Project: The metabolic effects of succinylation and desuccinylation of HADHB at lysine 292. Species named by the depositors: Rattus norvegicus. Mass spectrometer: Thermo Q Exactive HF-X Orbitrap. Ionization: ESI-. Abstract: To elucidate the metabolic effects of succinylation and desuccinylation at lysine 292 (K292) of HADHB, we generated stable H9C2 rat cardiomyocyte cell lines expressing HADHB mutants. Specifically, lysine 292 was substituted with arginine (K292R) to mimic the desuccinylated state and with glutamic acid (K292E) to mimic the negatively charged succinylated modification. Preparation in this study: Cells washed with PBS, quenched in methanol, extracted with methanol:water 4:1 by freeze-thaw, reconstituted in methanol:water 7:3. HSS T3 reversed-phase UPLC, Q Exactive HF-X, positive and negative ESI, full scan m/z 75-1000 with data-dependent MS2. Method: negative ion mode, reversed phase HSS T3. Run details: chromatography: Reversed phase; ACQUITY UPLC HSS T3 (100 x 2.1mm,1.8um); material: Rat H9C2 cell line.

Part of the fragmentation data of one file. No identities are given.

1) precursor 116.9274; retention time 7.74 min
73.0287, 12; 99.9248, 157; 100.9251, 10; 116.9270, 1000

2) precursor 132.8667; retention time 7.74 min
65.0134, 6; 71.0126, 7; 115.0020, 14; 132.8672, 1000

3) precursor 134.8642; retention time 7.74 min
92.0239, 36; 99.9248, 12; 107.0356, 7; 134.8641, 1000

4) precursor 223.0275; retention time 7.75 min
74.9894, 76; 93.0001, 28; 149.0091, 46; 206.9969, 34; 223.0262, 1000

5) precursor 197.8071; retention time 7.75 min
160.8413, 388; 162.8371, 1000; 197.8063, 503

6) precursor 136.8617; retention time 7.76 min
78.9577, 9; 79.9560, 9; 80.9640, 9; 93.0337, 57; 99.9247, 12;
108.0206, 20; 136.8616, 1000

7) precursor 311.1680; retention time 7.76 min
57.9746, 7; 170.0026, 7; 183.0121, 209; 184.0188, 34; 197.0257, 11;
198.0338, 12; 311.1674, 1000

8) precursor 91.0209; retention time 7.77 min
50.0024, 67; 59.0128, 34; 59.9663, 63; 65.0134, 132; 74.9894, 1000;
75.9607, 26; 75.9891, 28; 91.0209, 207

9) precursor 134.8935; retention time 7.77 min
65.0136, 15; 92.0239, 123; 99.9249, 24; 107.0355, 19; 134.8927, 1000

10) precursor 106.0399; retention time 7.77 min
64.0182, 105; 65.0134, 195; 79.9560, 5; 106.0403, 1000

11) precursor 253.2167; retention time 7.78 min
59.0127, 10; 80.9640, 5; 83.0493, 7; 96.9589, 8; 196.0564, 5;
209.0486, 8; 235.2058, 12; 253.2174, 1000

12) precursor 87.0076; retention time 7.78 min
59.0127, 67; 72.9918, 30; 87.0074, 1000

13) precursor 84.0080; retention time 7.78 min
55.0180, 94; 65.0005, 105; 66.9581, 142; 68.0006, 137; 84.0082, 1000

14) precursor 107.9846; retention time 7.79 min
65.0133, 1000; 65.9974, 139; 66.0090, 59; 66.0169, 106; 67.0292, 123;
68.0127, 22; 79.9559, 167; 80.9640, 23; 82.0287, 30; 107.9833, 36

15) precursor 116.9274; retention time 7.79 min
73.0285, 13; 90.0086, 6; 99.9247, 155; 100.9251, 8; 116.9269, 1000

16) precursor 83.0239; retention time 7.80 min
66.9581, 9; 68.0006, 53; 81.0329, 5; 83.0242, 1000

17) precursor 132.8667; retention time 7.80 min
71.0125, 6; 115.0021, 12; 132.8673, 1000

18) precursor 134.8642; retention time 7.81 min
92.0239, 38; 99.9249, 9; 107.0358, 9; 134.8641, 1000

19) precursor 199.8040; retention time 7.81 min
59.0132, 21; 65.0131, 28; 84.0082, 21; 162.8371, 1000; 163.8387, 49;
164.8361, 912; 199.8044, 668

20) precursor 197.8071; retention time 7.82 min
160.8414, 385; 161.8424, 21; 162.8373, 1000; 197.8064, 487

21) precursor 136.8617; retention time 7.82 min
78.9577, 8; 79.9560, 10; 80.9640, 9; 93.0338, 44; 99.9248, 9;
108.0205, 21; 120.9592, 5; 136.8617, 1000

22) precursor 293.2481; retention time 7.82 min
96.9589, 1000; 293.2479, 247

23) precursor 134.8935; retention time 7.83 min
92.0238, 102; 99.9245, 24; 107.0353, 19; 134.8927, 1000

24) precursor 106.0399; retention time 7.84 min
65.0134, 446; 79.9560, 396; 91.0134, 175; 106.0394, 1000

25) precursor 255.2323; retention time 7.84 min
219.8459, 8; 255.2321, 1000

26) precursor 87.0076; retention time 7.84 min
59.0127, 53; 72.9918, 29; 87.0074, 1000

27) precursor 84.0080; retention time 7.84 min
56.0005, 56; 64.0039, 416; 65.0005, 1000; 68.0006, 126; 84.0080, 428

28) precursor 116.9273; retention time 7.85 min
73.0286, 19; 99.9247, 157; 100.9253, 10; 116.9269, 1000

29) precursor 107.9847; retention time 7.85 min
64.0056, 28; 65.0134, 1000; 65.9975, 121; 66.0085, 54; 66.0170, 88;
67.0293, 113; 79.9560, 110; 82.0287, 24; 107.9833, 21

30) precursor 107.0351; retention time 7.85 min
64.0182, 104; 65.0134, 785; 66.0084, 58; 68.9489, 45; 79.9560, 718;
80.9640, 160; 81.9960, 39; 107.0356, 1000

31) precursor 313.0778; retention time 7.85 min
75.0075, 258; 91.0209, 177; 183.0119, 171; 184.0152, 189; 185.0083, 77;
185.0218, 22; 255.2320, 315; 265.2534, 34; 267.2681, 22; 283.2622, 1000

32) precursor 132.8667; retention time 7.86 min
65.0134, 19; 67.0288, 6; 71.0126, 8; 91.0293, 14; 106.0403, 6;
107.0354, 7; 115.0023, 14; 132.8672, 1000

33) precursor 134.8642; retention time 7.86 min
65.0134, 6; 92.0238, 49; 99.9248, 7; 107.0355, 13; 134.8641, 1000

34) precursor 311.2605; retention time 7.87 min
170.0029, 37; 183.0119, 1000; 184.0185, 216; 197.0259, 47; 198.0335, 53;
267.2682, 23

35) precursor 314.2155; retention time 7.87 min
59.0127, 23; 75.0075, 242; 91.0209, 68; 185.0065, 26; 255.2322, 497;
256.2375, 111; 265.2532, 36; 267.2677, 26; 283.2624, 1000; 284.2680, 294

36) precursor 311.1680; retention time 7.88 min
170.0031, 8; 183.0119, 199; 184.0184, 47; 197.0259, 8; 198.0333, 11;
267.2689, 7; 311.1669, 1000

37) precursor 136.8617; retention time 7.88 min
78.9577, 9; 79.9560, 13; 80.9640, 10; 93.0280, 6; 93.0337, 17;
94.0291, 5; 108.0206, 14; 120.9592, 7; 136.8617, 1000

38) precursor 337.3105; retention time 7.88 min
59.0128, 11; 79.9561, 9; 80.9641, 7; 94.9351, 152; 96.9589, 180;
122.9746, 8; 225.0704, 8; 239.2373, 5; 255.2309, 34; 293.2842, 39;
337.3127, 1000

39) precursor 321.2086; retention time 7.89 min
78.9577, 361; 79.9561, 76; 80.9641, 325; 82.9602, 63; 96.9590, 868;
111.0553, 33; 209.0942, 54; 264.2679, 19; 277.2543, 46; 321.2095, 1000

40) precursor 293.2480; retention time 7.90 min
96.9589, 1000; 237.2203, 24; 293.2479, 323

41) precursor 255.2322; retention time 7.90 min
255.1665, 6; 255.2321, 1000; 255.2934, 5

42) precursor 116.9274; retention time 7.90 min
99.9247, 161; 100.9251, 9; 116.9269, 1000

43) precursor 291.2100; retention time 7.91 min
59.0127, 99; 61.9871, 25; 69.0338, 23; 79.9560, 1000; 80.9639, 142;
87.0440, 28; 96.9589, 76; 107.0486, 24; 108.0568, 42; 121.0278, 37;
136.0522, 21; 141.0461, 20; 172.9534, 40; 247.2058, 35; 273.2585, 51

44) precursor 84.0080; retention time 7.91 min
64.0039, 106; 66.9581, 161; 84.0081, 1000

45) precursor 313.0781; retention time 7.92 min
59.0126, 27; 74.9894, 61; 75.0075, 145; 91.0209, 322; 183.0119, 209;
184.0152, 241; 185.0083, 102; 185.0218, 41; 186.0130, 31; 237.2211, 22;
255.2320, 1000; 267.2669, 28; 283.2623, 321

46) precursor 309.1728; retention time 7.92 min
56.9791, 20; 57.9745, 103; 58.9947, 17; 69.0333, 22; 79.9560, 41;
83.0497, 18; 96.9588, 727; 98.9553, 16; 122.9748, 32; 263.2366, 57;
264.2341, 20; 265.2023, 17; 265.2517, 361; 266.2566, 43; 281.2491, 18;
283.2091, 37; 309.1732, 1000

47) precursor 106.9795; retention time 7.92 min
64.0056, 9; 64.0182, 62; 65.0134, 356; 65.9975, 17; 66.0084, 13;
66.0170, 9; 79.9560, 263; 80.9640, 60; 106.9797, 1000

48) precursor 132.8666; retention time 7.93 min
71.0126, 8; 107.0356, 13; 115.0022, 15; 132.8672, 1000

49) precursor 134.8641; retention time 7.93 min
65.0136, 7; 92.0239, 51; 99.9249, 7; 107.0356, 24; 134.8642, 1000

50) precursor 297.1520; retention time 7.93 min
57.0334, 7; 59.0126, 6; 74.0057, 6; 96.9588, 6; 149.0089, 66;
170.0029, 7; 183.0117, 189; 184.0183, 57; 197.0255, 10; 198.0337, 11;
216.0092, 8; 225.2223, 7; 251.2388, 26; 253.2516, 38; 264.2318, 14;
264.9842, 40; 265.9829, 5; 279.2318, 8; 281.0130, 21; 297.1514, 1000

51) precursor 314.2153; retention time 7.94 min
59.0129, 49; 74.9898, 34; 75.0079, 184; 83.0490, 29; 91.0206, 187;
92.0199, 33; 185.0061, 29; 186.0096, 23; 255.2324, 1000; 256.2377, 200;
267.2677, 39; 283.2627, 270; 284.2682, 81
